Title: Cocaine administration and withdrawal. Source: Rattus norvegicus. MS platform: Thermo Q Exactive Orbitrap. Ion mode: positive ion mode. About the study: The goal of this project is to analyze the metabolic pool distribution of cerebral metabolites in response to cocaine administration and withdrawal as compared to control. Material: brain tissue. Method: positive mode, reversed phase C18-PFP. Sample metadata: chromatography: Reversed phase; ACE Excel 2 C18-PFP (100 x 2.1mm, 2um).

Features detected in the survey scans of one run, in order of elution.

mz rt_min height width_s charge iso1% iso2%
695.0 2.85 4.5e4 3 - - -
841.4 2.85 4.1e4 2 - - -
768.7 2.85 3.7e4 3 - - -
596.8 2.85 3.5e4 2 - - -
806.4 2.85 3.2e4 2 - - -
698.4 2.85 1.2e5 2 - - -
868.1 2.85 9.1e4 4 - - -
509.5 2.85 7.0e4 4 - - -
660.9 2.85 6.9e4 6 - - -
605.3 2.85 6.8e4 4 - - -
897.4 2.85 5.6e4 4 1 56 -
561.7 2.85 5.4e4 3 - - -
190.2 2.85 5.4e4 2 - - -
746.8 2.85 4.2e4 5 - - -
209.2 2.85 4.2e4 5 - - -
148.2 2.85 4.1e4 13 - - -
715.5 2.85 4.0e4 2 - - -
764.6 2.85 3.8e4 4 - - -
573.1 2.85 3.8e4 10 - - -
745.0 2.85 3.4e4 2 - - -
315.3 2.85 3.1e4 2 - - -
704.5 2.85 3.0e4 6 - - -
682.3 2.86 9.2e4 2 1 48 -
852.5 2.86 7.8e4 4 1 70 -
144.3 2.86 3.9e4 26 - - -
521.4 2.86 3.7e4 4 - - -
333.2 2.86 3.5e4 4 - - -
634.1 2.86 3.5e4 7 - - -
339.2 2.87 1.4e5 3 - - -
774.9 2.87 7.2e4 2 1 51 -
806.0 2.87 5.6e4 2 1 68 -
271.1 2.87 5.3e4 2 - - -
677.1 2.87 3.7e4 2 - - -
751.0 2.87 3.6e4 7 - - -
488.4 2.87 3.3e4 2 - - -
594.4 2.88 1.4e5 2 - - -
399.3 2.88 1.1e5 2 1 20 -
846.1 2.88 9.8e4 5 1 53 -
508.2 2.88 7.2e4 3 - - -
829.4 2.88 6.3e4 5 1 66 -
728.6 2.88 5.0e4 4 - - -
770.6 2.88 4.1e4 5 - - -
797.1 2.88 4.0e4 3 - - -
475.2 2.88 4.0e4 3 - - -
568.7 2.88 3.9e4 2 - - -
760.1 2.88 3.9e4 2 - - -
773.5 2.88 3.7e4 3 - - -
581.9 2.88 3.4e4 3 - - -
880.5 2.88 3.3e4 7 - - -
461.5 2.88 3.2e4 4 - - -
484.8 2.88 3.2e4 3 - - -
651.5 2.88 1.4e5 5 1 34 -
900.8 2.88 1.3e5 2 1 25 -
809.0 2.88 1.2e5 4 - - -
546.8 2.88 1.1e5 2 - - -
891.2 2.88 6.3e4 4 - - -
633.0 2.88 5.6e4 2 - - -
595.7 2.88 4.7e4 3 - - -
437.8 2.88 4.4e4 2 - - -
456.6 2.88 4.4e4 3 - - -
641.7 2.88 4.1e4 2 - - -
636.2 2.88 3.9e4 5 - - -
869.1 2.88 3.5e4 3 - - -
462.0 2.88 3.2e4 4 - - -
445.1 2.89 1.3e5 2 1 22 22
623.6 2.89 9.8e4 3 - - -
622.2 2.89 6.5e4 3 - - -
888.7 2.89 5.6e4 3 - - -
760.6 2.89 5.6e4 3 - - -
934.8 2.89 5.6e4 2 - - -
848.2 2.89 4.7e4 3 - - -
735.2 2.89 4.4e4 1 - - -
887.9 2.89 4.4e4 3 - - -
608.5 2.89 3.9e4 4 - - -
873.2 2.89 3.6e4 6 - - -
718.1 2.89 3.6e4 3 - - -
649.2 2.89 3.6e4 2 - - -
570.7 2.90 1.2e5 2 - - -
594.0 2.90 1.1e5 4 - - -
236.1 2.90 6.9e4 2 - - -
677.7 2.90 5.5e4 4 - - -
982.6 2.90 4.6e4 3 - - -
314.4 2.90 4.3e4 2 - - -
519.4 2.90 4.3e4 3 - - -
728.3 2.90 4.1e4 1 - - -
607.6 2.90 3.5e4 3 - - -
716.2 2.90 3.5e4 3 - - -
595.2 2.90 9.5e4 5 - - -
505.9 2.90 9.0e4 2 - - -
888.2 2.90 8.5e4 2 - - -
529.1 2.90 7.6e4 3 - - -
684.6 2.90 5.5e4 3 - - -
456.9 2.90 5.5e4 2 - - -
983.7 2.90 5.5e4 2 - - -
837.9 2.90 5.2e4 3 1 51 -
842.7 2.90 4.9e4 9 - - -
537.9 2.90 4.8e4 2 - - -
729.2 2.90 4.8e4 3 - - -
977.9 2.90 3.3e4 4 - - -
834.7 2.90 3.1e4 3 - - -
518.9 2.91 8.5e4 2 - - -
95.7 2.91 7.2e4 6 - - -
730.6 2.91 4.8e4 4 - - -
509.0 2.91 4.0e4 3 - - -
499.6 2.91 3.9e4 2 - - -
627.8 2.91 3.7e4 3 1 43 -
500.5 2.91 3.3e4 5 - - -
895.0 2.91 3.1e4 2 - - -
931.5 2.91 3.1e4 6 - - -
669.5 2.92 1.3e5 4 - - -
820.1 2.92 8.5e4 2 - - -
662.2 2.92 7.7e4 3 - - -
468.7 2.92 7.5e4 2 - - -
645.3 2.92 5.4e4 7 1 61 -
992.4 2.92 4.6e4 2 1 81 -
711.3 2.92 4.0e4 3 - - -
555.7 2.92 3.3e4 4 - - -
372.8 2.92 3.3e4 3 - - -
549.9 2.92 3.2e4 2 - - -
831.7 2.92 1.3e5 3 - - -
468.5 2.92 1.1e5 4 1 24 -
822.3 2.92 8.8e4 4 - - -
936.1 2.92 6.6e4 8 - - -
661.7 2.92 6.4e4 3 - - -
667.8 2.92 5.3e4 2 - - -
699.1 2.92 5.2e4 4 - - -
858.8 2.92 4.5e4 4 - - -
473.6 2.92 4.0e4 2 - - -
540.8 2.93 1.0e5 3 - - -
613.7 2.93 8.1e4 2 - - -
823.7 2.93 7.6e4 4 1 78 -
687.1 2.93 7.2e4 4 1 57 -
807.6 2.93 7.0e4 3 - - -
834.2 2.93 5.9e4 4 1 54 -
978.7 2.93 5.1e4 5 - - -
454.0 2.93 5.1e4 3 - - -
672.1 2.93 4.7e4 3 - - -
700.8 2.93 4.3e4 2 - - -
681.7 2.93 3.2e4 6 - - -
547.6 2.93 3.1e4 5 - - -
824.1 2.94 9.6e4 5 - - -
617.2 2.94 8.2e4 2 - - -
894.6 2.94 7.5e4 4 - - -
832.0 2.94 6.7e4 7 - - -
775.4 2.94 5.5e4 1 - - -
833.6 2.94 5.5e4 4 - - -
985.7 2.94 5.3e4 3 - - -
713.6 2.94 4.8e4 6 - - -
690.7 2.94 4.3e4 4 - - -
768.8 2.94 4.3e4 4 - - -
707.7 2.94 3.3e4 3 - - -
870.7 2.94 3.2e4 2 - - -
572.0 2.94 3.1e4 2 - - -
727.1 2.94 1.0e5 4 - - -
892.5 2.94 8.0e4 4 - - -
918.9 2.94 7.3e4 4 - - -
891.4 2.94 6.4e4 5 - - -
649.2 2.94 6.3e4 2 - - -
646.1 2.94 5.4e4 6 - - -
598.4 2.94 5.1e4 4 - - -
738.8 2.94 3.8e4 4 - - -
541.3 2.94 3.6e4 4 - - -
857.9 2.94 3.2e4 4 - - -
755.8 2.95 1.4e5 3 - - -
490.7 2.95 1.3e5 2 - - -
513.9 2.95 1.3e5 2 1 38 -
300.2 2.95 1.1e5 2 - - -
566.9 2.95 9.6e4 3 - - -
876.7 2.95 9.4e4 4 - - -
953.2 2.95 7.6e4 3 1 88 -
552.6 2.95 5.4e4 4 - - -
930.5 2.95 5.2e4 3 - - -
275.4 2.95 5.2e4 2 - - -
788.9 2.95 5.1e4 3 - - -
529.6 2.95 5.1e4 2 - - -
389.6 2.95 5.0e4 3 - - -
301.3 2.95 4.2e4 3 - - -
440.8 2.95 1.4e5 2 - - -
441.8 2.95 1.3e5 2 - - -
486.6 2.95 1.2e5 2 - - -
438.8 2.95 1.1e5 2 - - -
439.8 2.95 1.0e5 3 - - -
198.2 2.95 1.0e5 3 - - -
487.9 2.95 8.9e4 2 - - -
747.6 2.95 7.5e4 5 - - -
656.1 2.95 6.7e4 2 - - -
719.7 2.95 6.2e4 4 - - -
777.6 2.95 5.4e4 3 1 72 -
871.4 2.95 5.2e4 4 - - -
906.7 2.95 5.1e4 4 - - -
932.0 2.95 4.8e4 2 - - -
951.2 2.95 4.3e4 3 - - -
908.5 2.95 4.2e4 1 - - -
962.5 2.95 3.7e4 3 - - -
941.2 2.95 3.4e4 3 - - -
780.6 2.95 3.1e4 6 - - -
752.4 2.96 1.3e5 2 1 40 -
749.4 2.96 1.3e5 1 - - -
924.6 2.96 9.1e4 3 - - -
621.1 2.96 8.6e4 2 1 24 -
890.5 2.96 7.9e4 3 - - -
936.8 2.96 7.9e4 2 - - -
956.8 2.96 7.4e4 2 - - -
979.1 2.96 7.2e4 2 1 56 -
851.6 2.96 7.2e4 3 - - -
587.8 2.96 7.1e4 2 - - -
762.3 2.96 7.0e4 7 1 50 -
602.4 2.96 6.1e4 6 - - -
307.3 2.96 5.8e4 2 - - -
996.8 2.96 5.8e4 3 - - -
845.3 2.96 5.5e4 9 - - -
882.2 2.96 5.4e4 3 - - -
888.0 2.96 5.2e4 4 - - -
952.3 2.96 5.1e4 3 - - -
387.7 2.96 4.9e4 2 - - -
939.3 2.96 4.8e4 5 - - -
437.4 2.96 4.3e4 3 - - -
920.6 2.96 4.2e4 3 1 57 -
717.9 2.96 4.0e4 2 - - -
966.9 2.96 3.7e4 2 - - -
576.2 2.96 3.6e4 2 - - -
687.8 2.96 3.6e4 4 - - -
999.7 2.96 3.5e4 3 - - -
946.3 2.96 3.5e4 4 - - -
380.2 2.96 3.3e4 6 - - -
780.0 2.96 3.3e4 2 - - -
866.1 2.97 9.0e4 5 - - -
654.3 2.97 8.2e4 4 - - -
341.4 2.97 7.5e4 3 - - -
758.3 2.97 6.8e4 4 - - -
740.0 2.97 6.7e4 2 - - -
621.4 2.97 6.6e4 3 1 56 -
142.2 2.97 6.4e4 2 - - -
885.4 2.97 6.3e4 5 - - -
907.2 2.97 6.3e4 4 - - -
864.4 2.97 6.1e4 3 - - -
944.6 2.97 5.9e4 3 - - -
706.5 2.97 5.1e4 4 - - -
415.2 2.97 5.0e4 2 - - -
718.9 2.97 4.9e4 6 - - -
896.4 2.97 4.8e4 6 - - -
715.6 2.97 4.7e4 2 - - -
760.1 2.97 4.6e4 3 - - -
862.3 2.97 4.5e4 4 - - -
212.9 2.97 4.2e4 3 - - -
911.7 2.97 4.1e4 3 - - -
772.2 2.97 4.0e4 3 - - -
219.2 2.97 4.0e4 4 - - -
716.8 2.97 3.9e4 2 - - -
768.0 2.97 3.6e4 2 - - -
929.6 2.97 3.5e4 7 - - -
561.6 2.97 3.3e4 2 - - -
839.7 2.97 3.3e4 6 - - -
502.2 2.97 3.2e4 2 - - -
721.3 2.97 3.1e4 6 - - -
846.1 2.97 7.6e4 2 - - -
656.9 2.97 6.5e4 6 - - -
640.7 2.97 5.7e4 4 - - -
732.5 2.97 5.6e4 3 - - -
805.8 2.97 4.8e4 4 - - -
590.6 2.97 4.7e4 3 - - -
943.0 2.97 4.6e4 3 - - -
604.6 2.97 4.1e4 3 - - -
607.9 2.97 3.9e4 2 - - -
731.6 2.97 3.5e4 3 - - -
710.8 2.97 3.4e4 6 - - -
668.7 2.97 3.4e4 7 - - -
683.7 2.97 3.4e4 2 - - -
651.5 2.98 1.4e5 2 - - -
615.2 2.98 1.2e5 4 - - -
612.7 2.98 1.1e5 3 - - -
816.4 2.98 1.1e5 4 - - -
814.1 2.98 9.5e4 6 - - -
653.6 2.98 8.9e4 3 - - -
588.2 2.98 6.5e4 3 - - -
481.3 2.98 3.3e4 2 - - -
233.2 2.98 3.1e4 4 - - -
598.9 2.99 9.7e4 4 - - -
850.2 2.99 9.2e4 4 - - -
845.7 2.99 6.5e4 4 - - -
630.9 2.99 6.4e4 5 - - -
970.1 2.99 6.3e4 8 - - -
605.4 2.99 6.0e4 5 - - -
647.9 2.99 5.6e4 2 - - -
805.1 2.99 5.5e4 2 - - -
637.9 2.99 4.9e4 5 - - -
643.6 2.99 4.8e4 8 - - -
658.2 2.99 4.5e4 4 - - -
635.8 2.99 4.3e4 4 - - -
848.4 2.99 4.0e4 6 1 76 -
660.0 2.99 3.7e4 8 - - -
666.1 2.99 3.7e4 4 - - -
838.6 2.99 3.2e4 5 - - -
682.2 3.00 1.0e5 3 - - -
886.9 3.00 7.6e4 3 - - -
579.8 3.00 7.5e4 2 1 59 -
614.1 3.00 6.8e4 5 - - -
927.8 3.00 5.5e4 5 - - -
698.7 3.00 4.2e4 4 1 56 -
830.2 3.00 3.9e4 4 - - -
686.0 3.00 3.7e4 2 - - -
210.1 3.00 3.7e4 14 - - -
693.3 3.00 3.7e4 11 - - -
665.0 3.00 3.6e4 4 - - -
625.0 3.00 3.6e4 4 - - -
811.8 3.00 1.2e5 6 1 81 -
601.1 3.00 1.2e5 5 - - -
843.1 3.00 8.7e4 5 1 53 -
632.8 3.00 8.1e4 4 1 54 -
636.7 3.00 4.7e4 3 - - -
884.1 3.00 4.6e4 7 - - -
796.4 3.00 4.5e4 4 - - -
790.9 3.00 4.3e4 3 - - -
670.1 3.00 4.3e4 4 - - -
469.0 3.00 4.3e4 4 1 35 -
886.4 3.00 4.2e4 2 - - -
714.7 3.00 4.2e4 8 - - -
91.2 3.00 4.0e4 106 - - -
943.9 3.00 3.3e4 2 1 49 -
717.5 3.00 3.3e4 2 - - -
933.1 3.00 3.3e4 7 - - -
809.3 3.01 8.8e4 2 - - -
695.6 3.01 5.7e4 3 - - -
254.1 3.01 5.4e4 4 - - -
788.2 3.01 5.0e4 5 - - -
680.0 3.01 4.7e4 2 - - -
868.7 3.01 3.9e4 4 - - -
556.8 3.01 3.4e4 3 - - -
741.6 3.01 3.3e4 3 - - -
669.2 3.01 3.2e4 2 - - -
873.0 3.01 3.1e4 2 - - -
600.6 3.02 1.2e5 2 1 48 -
800.6 3.02 8.5e4 4 - - -
709.9 3.02 7.1e4 4 1 64 -
352.2 3.02 6.8e4 2 - - -
722.9 3.02 6.2e4 2 - - -
828.3 3.02 5.4e4 6 - - -
610.2 3.02 4.7e4 3 - - -
827.4 3.02 4.3e4 2 - - -
262.1 3.02 4.2e4 2 - - -
484.3 3.02 3.6e4 4 - - -
549.7 3.02 3.2e4 6 - - -
597.6 3.02 1.1e5 4 - - -
841.7 3.02 7.3e4 3 - - -
611.7 3.02 7.1e4 4 - - -
607.2 3.02 7.0e4 4 - - -
672.3 3.02 5.1e4 3 - - -
660.5 3.02 4.8e4 7 - - -
943.4 3.02 4.8e4 3 - - -
802.2 3.02 4.6e4 7 - - -
696.3 3.03 7.3e4 4 - - -
598.0 3.03 7.0e4 4 - - -
788.7 3.03 6.4e4 2 - - -
620.4 3.03 5.6e4 2 - - -
721.6 3.03 4.5e4 2 - - -
899.0 3.03 4.3e4 2 - - -
841.1 3.03 4.3e4 2 - - -
574.7 3.03 3.9e4 4 - - -
686.6 3.03 3.6e4 3 - - -
626.8 3.03 3.2e4 5 - - -
609.1 3.03 1.2e5 4 - - -
650.9 3.03 1.1e5 3 - - -
787.2 3.03 9.6e4 3 - - -
795.9 3.03 6.0e4 4 - - -
627.7 3.03 5.4e4 4 - - -
606.2 3.03 4.8e4 4 - - -
280.3 3.03 4.7e4 2 - - -
937.4 3.03 4.5e4 8 - - -
970.5 3.03 4.4e4 4 - - -
657.2 3.03 4.1e4 2 - - -
652.3 3.03 3.6e4 6 - - -
478.4 3.03 3.4e4 3 - - -
618.7 3.03 3.4e4 3 - - -
859.3 3.03 3.3e4 8 - - -
978.7 3.03 3.1e4 3 - - -
902.0 3.03 3.1e4 4 - - -
731.1 3.04 9.8e4 3 - - -
815.7 3.04 7.0e4 2 - - -
815.0 3.04 6.6e4 4 - - -
629.0 3.04 6.5e4 2 - - -
527.4 3.04 6.1e4 2 - - -
783.8 3.04 5.7e4 3 - - -
792.4 3.04 5.7e4 2 - - -
658.6 3.04 5.0e4 3 - - -
685.6 3.04 4.7e4 2 - - -
637.3 3.04 4.2e4 4 - - -
712.0 3.04 4.1e4 3 - - -
653.2 3.04 3.5e4 5 - - -
594.2 3.04 3.3e4 3 - - -
462.3 3.04 3.2e4 3 - - -
913.6 3.04 3.2e4 2 - - -
992.3 3.04 3.1e4 3 1 86 -
634.8 3.04 3.1e4 3 - - -
628.5 3.05 1.2e5 3 - - -
801.3 3.05 9.4e4 6 - - -
216.2 3.05 9.3e4 2 - - -
971.7 3.05 8.2e4 4 - - -
211.2 3.05 7.4e4 4 - - -
685.0 3.05 6.1e4 5 - - -
938.5 3.05 5.4e4 4 - - -
